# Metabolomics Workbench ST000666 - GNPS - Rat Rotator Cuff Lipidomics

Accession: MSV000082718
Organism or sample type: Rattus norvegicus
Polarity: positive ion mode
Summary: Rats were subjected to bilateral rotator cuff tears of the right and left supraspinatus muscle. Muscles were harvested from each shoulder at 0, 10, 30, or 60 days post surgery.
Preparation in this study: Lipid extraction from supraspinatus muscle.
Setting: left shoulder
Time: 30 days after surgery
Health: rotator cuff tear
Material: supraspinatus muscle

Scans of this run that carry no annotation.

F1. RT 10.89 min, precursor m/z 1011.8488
(674.618 1); (937.814 12); (971.873 38); (1011.835 100)

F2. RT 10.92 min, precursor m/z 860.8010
(537.524 34); (551.501 6); (563.538 100); (565.552 6); (575.502 23);
(577.516 17); (591.572 5); (603.533 18); (819.776 11); (836.616 6);
(836.809 40); (860.798 34)

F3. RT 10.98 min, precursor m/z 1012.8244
(549.487 5); (577.517 25); (603.533 19); (605.549 86); (631.564 86);
(633.580 100); (635.596 4); (659.593 36); (661.613 5); (819.038 6);
(915.832 3); (927.782 4); (932.859 27); (1012.838 23)

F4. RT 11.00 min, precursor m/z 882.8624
(551.503 5); (552.506 3); (553.508 3); (579.534 100); (580.537 87);
(581.540 90); (607.564 51); (608.568 40); (609.571 48); (880.828 30)

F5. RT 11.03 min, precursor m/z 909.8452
(579.529 3); (580.536 3); (605.547 2); (606.550 10); (607.557 19);
(608.561 20); (609.571 7); (610.576 6); (631.565 38); (635.585 2);
(636.592 4); (909.852 100)

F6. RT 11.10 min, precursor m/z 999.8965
(59.063 2); (599.502 5); (601.519 9); (683.597 2); (685.613 11);
(687.628 17); (967.865 6); (984.893 43); (999.903 100)

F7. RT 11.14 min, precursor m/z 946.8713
(575.502 12); (577.519 1); (589.517 1); (603.533 7); (617.547 1);
(619.563 1); (631.564 2); (645.581 5); (647.596 9); (649.612 14);
(659.596 1); (661.612 1); (673.612 13); (675.625 2); (687.626 1);
(894.838 2); (925.818 26); (929.858 1); (943.886 1); (946.877 100)

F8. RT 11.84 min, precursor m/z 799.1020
(217.017 50); (411.046 100); (587.058 8); (605.074 37); (758.568 19);
(781.080 3); (799.101 17)

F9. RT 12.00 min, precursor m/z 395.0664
(140.987 7); (158.998 4); (201.044 100); (219.055 79); (250.993 4);
(261.102 3); (269.006 5); (312.018 4); (335.050 4); (353.060 4)

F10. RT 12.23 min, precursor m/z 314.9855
(59.063 5); (149.060 2); (170.909 3); (172.095 2); (172.862 3);
(184.978 3); (188.857 2); (188.921 2); (196.896 3); (212.904 5);
(212.953 2); (213.049 1); (214.914 2); (217.017 2); (229.964 1);
(230.918 1); (232.929 2); (232.991 17); (242.188 4); (254.973 10);
(255.002 15); (255.114 3); (255.131 4); (255.233 1); (256.128 3);
(256.963 9); (272.974 6); (273.004 3); (273.116 2); (273.974 6);
(274.970 21); (284.961 2); (286.899 3); (292.990 2); (298.255 1);
(314.989 100)

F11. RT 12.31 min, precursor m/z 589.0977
(201.043 24); (219.054 19); (395.072 100); (589.099 11)

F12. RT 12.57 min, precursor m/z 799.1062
(217.017 52); (411.046 100); (587.055 14); (605.074 38); (781.083 6);
(799.101 19)

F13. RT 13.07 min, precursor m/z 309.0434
(59.064 84); (84.080 14); (146.873 17); (154.096 17); (166.060 12);
(166.091 12); (168.112 4); (180.046 17); (183.052 13); (195.034 100);
(196.141 4); (208.107 22); (208.147 13); (209.017 14); (224.139 5);
(225.011 9); (225.097 12); (226.118 66); (226.149 9); (226.160 7);
(251.061 35); (267.105 15); (267.120 10); (267.142 38); (267.187 10);
(309.041 27)

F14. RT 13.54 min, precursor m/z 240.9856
(71.954 5); (98.976 100); (116.986 5); (140.001 53); (158.011 7);
(158.996 18); (159.033 17); (177.006 12); (177.043 10); (180.978 10);
(181.028 9); (198.989 4); (200.023 7); (200.059 13)
